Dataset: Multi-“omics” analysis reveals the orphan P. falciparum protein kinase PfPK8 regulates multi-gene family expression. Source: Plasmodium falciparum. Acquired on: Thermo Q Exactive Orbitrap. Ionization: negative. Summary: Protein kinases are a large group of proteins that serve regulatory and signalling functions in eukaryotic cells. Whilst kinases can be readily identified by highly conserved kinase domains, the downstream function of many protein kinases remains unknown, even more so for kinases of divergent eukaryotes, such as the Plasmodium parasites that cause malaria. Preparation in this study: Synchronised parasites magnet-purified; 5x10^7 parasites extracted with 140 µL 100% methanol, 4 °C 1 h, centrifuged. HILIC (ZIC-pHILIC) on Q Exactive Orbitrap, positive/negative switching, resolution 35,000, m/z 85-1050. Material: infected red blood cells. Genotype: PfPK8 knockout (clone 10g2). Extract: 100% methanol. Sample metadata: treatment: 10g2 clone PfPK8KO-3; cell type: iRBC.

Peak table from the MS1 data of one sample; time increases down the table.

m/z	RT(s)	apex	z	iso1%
279.233	875	7.8e4	-	-
186.026	875	7.7e4	-	-
189.052	875	6.0e4	-	-
193.123	875	5.2e4	-	-
272.054	876	8.8e4	-	-
554.148	876	8.4e4	-	-
308.099	876	7.4e4	-	-
475.082	876	6.9e4	-	-
301.123	876	6.7e4	-	-
158.082	876	6.3e4	-	-
348.091	876	5.9e4	-	-
103.004	876	5.8e4	-	-
228.124	876	5.7e4	-	-
157.051	876	5.2e4	-	-
487.306	877	3.4e5	1	27
318.060	877	3.1e5	-	-
112.994	877	2.3e5	-	-
713.475	877	1.1e5	-	-
317.039	877	8.0e4	-	-
340.042	877	7.3e4	-	-
279.083	877	6.3e4	-	-
543.279	877	5.3e4	-	-
301.066	878	4.1e5	-	-
323.099	878	1.1e5	-	-
372.222	878	1.0e5	-	-
242.052	878	1.0e5	-	-
741.501	878	9.6e4	-	-
645.401	878	7.7e4	-	-
402.113	878	7.6e4	-	-
849.506	878	7.4e4	-	-
217.030	878	6.7e4	-	-
730.540	878	5.3e4	-	-
597.387	878	5.3e4	-	-
810.534	878	4.1e5	1	47
419.107	878	1.9e5	-	-
478.091	878	1.5e5	1	12
269.089	878	8.6e4	-	-
176.044	878	8.3e4	-	-
483.184	878	7.8e4	-	-
334.125	878	7.3e4	-	-
169.986	878	7.3e4	-	-
556.067	878	7.0e4	-	-
242.140	878	6.3e4	-	-
214.145	878	6.0e4	-	-
871.573	878	5.7e4	-	-
589.177	878	5.5e4	-	-
468.128	878	5.4e4	-	-
154.012	879	2.9e5	-	-
113.024	879	2.8e5	-	-
439.087	879	1.4e5	-	-
309.082	879	1.4e5	-	-
259.057	879	9.6e4	-	-
149.046	879	6.8e4	-	-
478.062	879	6.1e4	-	-
518.272	879	5.3e4	-	-
248.983	879	5.3e4	-	-
89.024	880	4.7e5	-	-
193.065	880	4.0e5	-	-
343.020	880	3.3e5	-	-
326.026	880	2.6e5	-	-
112.977	880	2.2e5	-	-
351.070	880	1.7e5	-	-
303.023	880	1.2e5	-	-
155.059	880	8.5e4	-	-
746.563	880	6.1e4	-	-
343.118	880	5.9e4	-	-
628.056	880	5.1e4	-	-
496.241	881	2.4e5	1	34
326.076	881	1.6e5	-	-
267.072	881	9.2e4	-	-
623.342	881	9.1e4	-	-
283.104	881	7.1e4	-	-
600.228	881	7.0e4	-	-
200.174	881	5.7e4	-	-
312.094	882	4.8e5	1	14
487.110	882	3.6e5	1	14
133.028	882	2.1e5	-	-
495.042	882	1.7e5	-	-
208.078	882	1.4e5	-	-
526.087	882	5.4e4	-	-
114.020	883	2.5e5	-	-
119.035	883	2.0e5	-	-
154.075	883	1.6e5	-	-
470.166	883	1.2e5	-	-
159.066	883	8.4e4	-	-
678.108	883	6.9e4	-	-
653.182	883	5.2e4	-	-
448.134	884	3.9e5	1	19
265.068	884	3.2e5	-	-
233.155	884	1.5e5	-	-
287.100	884	1.4e5	-	-
337.078	884	9.3e4	-	-
489.144	884	6.1e4	-	-
428.215	885	4.2e5	1	22
789.141	885	2.6e5	-	-
354.072	885	2.5e5	-	-
670.176	885	9.3e4	-	-
730.543	885	6.2e4	-	-
456.066	886	3.2e5	1	10
362.122	886	1.0e5	-	-
87.009	886	5.9e4	-	-
631.200	887	3.6e5	1	24
229.012	887	2.2e5	-	-
639.132	887	2.0e5	-	-
814.267	887	1.9e5	1	30
154.028	887	1.5e5	-	-
822.200	887	1.5e5	1	22
972.208	887	1.3e5	-	-
154.074	887	1.1e5	-	-
678.226	887	8.4e4	-	-
728.253	887	7.8e4	-	-
545.188	887	7.7e4	-	-
861.291	887	7.0e4	-	-
498.163	887	6.1e4	-	-
337.128	888	4.8e5	-	-
98.974	888	9.0e4	-	-
99.009	888	8.3e4	-	-
610.091	888	6.5e4	-	-
864.294	889	1.3e5	-	-
129.019	889	1.1e5	-	-
296.052	889	5.8e4	-	-
134.047	889	5.8e4	-	-
95.961	890	4.4e5	-	-
681.228	890	2.7e5	1	17
123.993	890	1.9e5	-	-
96.962	890	1.0e5	-	-
792.156	890	9.5e4	-	-
790.144	890	9.1e4	-	-
1005.264	890	7.2e4	-	-
280.022	891	3.7e5	1	8
96.963	891	2.7e5	-	-
609.088	891	2.4e5	-	-
346.056	891	2.4e5	-	-
96.976	891	1.7e5	-	-
481.136	891	1.3e5	-	-
218.103	891	1.3e5	-	-
132.049	891	1.0e5	-	-
112.998	891	9.7e4	-	-
914.323	891	9.5e4	-	-
449.107	891	8.0e4	-	-
610.192	891	7.6e4	-	-
338.132	891	7.0e4	-	-
445.090	891	5.9e4	-	-
873.232	891	5.7e4	-	-
167.035	892	4.5e5	-	-
200.069	892	4.4e5	-	-
731.257	892	1.8e5	1	19
96.967	892	1.8e5	-	-
117.028	892	1.3e5	-	-
218.035	892	1.1e5	-	-
1238.361	892	6.8e4	-	-
300.086	892	5.8e4	-	-
689.160	893	3.6e5	1	22
148.531	893	3.3e5	-	-
161.011	893	1.6e5	-	-
226.048	893	1.3e5	-	-
426.165	893	1.1e5	-	-
415.232	893	8.5e4	-	-
703.261	893	8.3e4	-	-
830.133	893	7.0e4	-	-
872.227	894	2.0e5	-	-
96.977	894	1.5e5	-	-
647.065	894	1.3e5	-	-
303.049	894	1.2e5	-	-
96.964	894	1.1e5	-	-
1055.294	894	1.0e5	-	-
325.125	894	9.8e4	-	-
520.194	894	8.1e4	-	-
269.249	894	7.1e4	-	-
1013.198	894	6.2e4	-	-
175.025	894	5.8e4	-	-
694.260	894	3.8e5	1	27
145.049	894	3.7e5	-	-
877.327	894	1.6e5	-	-
226.164	894	1.1e5	-	-
199.109	894	8.8e4	-	-
326.036	894	5.6e4	-	-
242.140	894	5.6e4	-	-
975.222	894	5.2e4	-	-
217.083	895	3.0e5	-	-
533.175	895	7.5e4	-	-
363.098	895	7.5e4	-	-
768.142	895	6.8e4	-	-
487.306	896	3.9e5	1	25
444.104	896	2.0e5	-	-
840.329	896	8.5e4	-	-
345.011	896	5.3e4	-	-
511.194	897	4.8e5	1	16
585.074	897	1.6e5	-	-
322.997	897	1.1e5	-	-
300.049	897	1.1e5	-	-
773.242	897	5.7e4	-	-
810.238	897	5.5e4	-	-
233.078	898	2.0e5	-	-
469.098	898	1.2e5	-	-
657.263	898	9.3e4	-	-
741.501	898	7.6e4	-	-
627.171	898	7.4e4	-	-
109.041	898	6.1e4	-	-
309.132	898	5.7e4	-	-
300.132	899	2.5e5	-	-
313.113	899	2.3e5	-	-
146.059	899	1.9e5	-	-
597.396	899	1.1e5	-	-
523.083	899	8.8e4	-	-
154.076	899	8.8e4	-	-
474.195	899	7.8e4	-	-
265.021	899	6.7e4	-	-
322.114	899	5.1e4	-	-
145.078	900	1.8e5	-	-
351.109	900	1.0e5	-	-
713.475	900	8.2e4	-	-
327.141	900	6.4e4	-	-
679.245	900	5.3e4	-	-
274.105	901	4.8e5	1	12
321.130	901	2.9e5	1	12
167.044	901	2.9e5	-	-
358.139	901	2.0e5	-	-
402.199	901	1.8e5	1	22
341.109	901	1.2e5	-	-
541.205	901	8.3e4	-	-
584.233	901	6.9e4	-	-
596.079	901	6.5e4	-	-
261.076	901	6.2e4	-	-
663.170	901	5.8e4	-	-
700.167	901	5.4e4	-	-
679.505	901	5.3e4	-	-
145.074	902	4.4e5	-	-
517.099	902	1.5e5	-	-
480.102	902	1.3e5	-	-
112.977	903	2.0e5	-	-
612.122	903	1.4e5	-	-
145.082	903	7.6e4	-	-
339.015	903	5.7e4	-	-
372.118	904	1.6e5	-	-
412.149	904	1.0e5	-	-
277.115	904	6.8e4	-	-
112.996	905	9.6e4	-	-
138.980	905	8.4e4	-	-
633.171	905	8.3e4	-	-
299.097	905	7.6e4	-	-
214.048	905	6.1e4	-	-
460.055	905	5.3e4	-	-
168.991	906	3.5e5	-	-
192.991	906	2.6e5	-	-
612.029	906	1.2e5	-	-
344.122	906	9.7e4	-	-
764.100	906	8.7e4	-	-
229.045	906	8.7e4	-	-
149.009	906	7.2e4	-	-
399.081	906	7.0e4	-	-
328.080	906	6.3e4	-	-
669.074	906	6.0e4	-	-
746.563	906	5.8e4	-	-
314.112	907	2.5e5	1	6
384.099	907	1.5e5	-	-
379.111	907	1.3e5	-	-
524.092	907	1.3e5	-	-
154.015	907	1.0e5	-	-
315.012	907	7.1e4	-	-
144.995	907	7.0e4	-	-
122.025	907	6.3e4	-	-
267.073	907	6.1e4	-	-
258.038	908	3.7e5	1	11
197.022	908	3.7e5	-	-
681.419	908	2.5e5	-	-
564.123	908	1.7e5	1	27
137.991	908	1.1e5	-	-
466.086	908	9.4e4	-	-
113.072	908	8.4e4	-	-
765.097	908	8.1e4	-	-
359.050	908	6.9e4	-	-
554.984	908	5.9e4	-	-
185.093	909	2.6e5	1	8
625.036	909	1.6e5	-	-
419.142	909	1.1e5	-	-
777.106	909	1.1e5	-	-
682.081	909	9.4e4	-	-
480.055	909	6.5e4	-	-
760.197	909	6.2e4	-	-
563.139	909	6.1e4	-	-
917.166	909	5.8e4	-	-
145.002	910	4.8e5	-	-
145.024	910	4.0e5	-	-
335.073	910	1.5e5	-	-
537.099	910	1.2e5	1	41
677.160	910	9.5e4	-	-
101.017	910	7.8e4	-	-
171.026	910	6.5e4	-	-
633.121	911	1.3e5	1	47
530.105	911	9.5e4	-	-
247.049	911	8.4e4	-	-
132.044	911	6.5e4	-	-
256.130	911	5.6e4	-	-
135.031	911	5.2e4	-	-
577.130	911	3.4e5	1	26
274.141	911	2.6e5	1	16
114.020	911	2.3e5	-	-
619.153	911	2.3e5	1	28
173.016	911	2.2e5	-	-
493.062	911	1.3e5	-	-
479.094	911	6.4e4	-	-
167.997	911	6.3e4	-	-
836.539	911	5.4e4	-	-
297.243	911	5.3e4	-	-
313.081	912	3.4e5	1	12
717.190	912	2.2e5	1	32
835.147	912	1.3e5	-	-
131.058	912	1.3e5	-	-
695.087	912	1.2e5	-	-
259.057	912	1.1e5	-	-
549.101	912	9.2e4	-	-
359.169	912	6.4e4	-	-
229.126	912	5.6e4	-	-
112.978	913	1.8e5	-	-
145.031	913	1.8e5	-	-
907.588	913	1.7e5	-	-
397.087	913	1.1e5	-	-
682.423	913	1.1e5	-	-
285.082	913	8.5e4	-	-
481.155	913	7.6e4	-	-
145.036	913	6.2e4	-	-
599.112	913	5.9e4	-	-
241.089	914	3.1e5	2	23
145.005	914	2.7e5	-	-
251.065	914	1.5e5	-	-
831.232	914	1.1e5	1	20
299.049	914	7.0e4	-	-
597.350	915	4.5e5	1	38
260.089	915	2.5e5	1	11
153.028	915	1.8e5	-	-
383.118	915	8.4e4	-	-
666.251	915	6.2e4	-	-
202.120	915	5.4e4	-	-
823.518	916	1.6e5	1	45
459.102	916	1.1e5	1	23
908.591	916	9.7e4	1	18
375.033	916	8.4e4	-	-
191.020	916	6.5e4	-	-
577.059	916	5.6e4	-	-
276.084	917	2.1e5	-	-
357.141	917	1.3e5	-	-
505.166	917	1.3e5	1	39
229.053	917	1.2e5	-	-
369.022	917	8.9e4	-	-
258.074	917	8.6e4	-	-
166.996	918	9.5e4	-	-
234.082	918	5.4e4	-	-
346.056	919	2.1e5	-	-
88.040	919	7.2e4	-	-
713.204	919	5.8e4	-	-
145.002	920	1.0e5	-	-
112.997	920	8.5e4	-	-
116.929	920	6.7e4	-	-
270.157	921	8.3e4	-	-
193.072	921	7.2e4	-	-
740.495	922	4.0e5	1	35
489.303	922	2.5e5	-	-
116.960	922	9.2e4	-	-
403.183	922	6.8e4	-	-
165.040	922	5.7e4	-	-
90.971	922	5.4e4	-	-
713.474	923	2.9e5	1	36
181.072	923	2.8e5	1	8
452.332	923	2.8e5	-	-
100.985	923	2.1e5	-	-
176.044	923	1.6e5	-	-
241.156	923	1.4e5	-	-
213.161	923	1.2e5	-	-
179.056	923	1.1e5	-	-
399.250	923	1.0e5	-	-
144.976	923	7.3e4	-	-
326.134	923	5.5e4	-	-
160.949	923	5.2e4	-	-
94.980	924	4.2e5	-	-
143.083	924	1.4e5	-	-
257.151	924	1.1e5	-	-
103.015	924	8.0e4	-	-
372.222	924	7.0e4	-	-
103.004	924	6.9e4	-	-
328.059	924	6.0e4	-	-
164.035	925	2.1e5	-	-
415.146	925	9.7e4	1	21
490.306	925	8.4e4	-	-
343.125	925	5.1e4	-	-
290.100	926	3.3e5	1	15
413.215	926	1.4e5	-	-
340.128	926	1.3e5	-	-
581.160	926	1.1e5	1	20
274.021	926	7.7e4	-	-
132.868	926	5.7e4	-	-
229.022	926	5.1e4	-	-
549.305	927	3.1e5	1	27
252.039	927	2.7e5	-	-
228.063	927	2.0e5	-	-
280.036	927	1.7e5	-	-
775.474	927	1.6e5	1	45
174.947	927	1.5e5	-	-
404.053	927	1.5e5	-	-
331.055	927	1.1e5	-	-
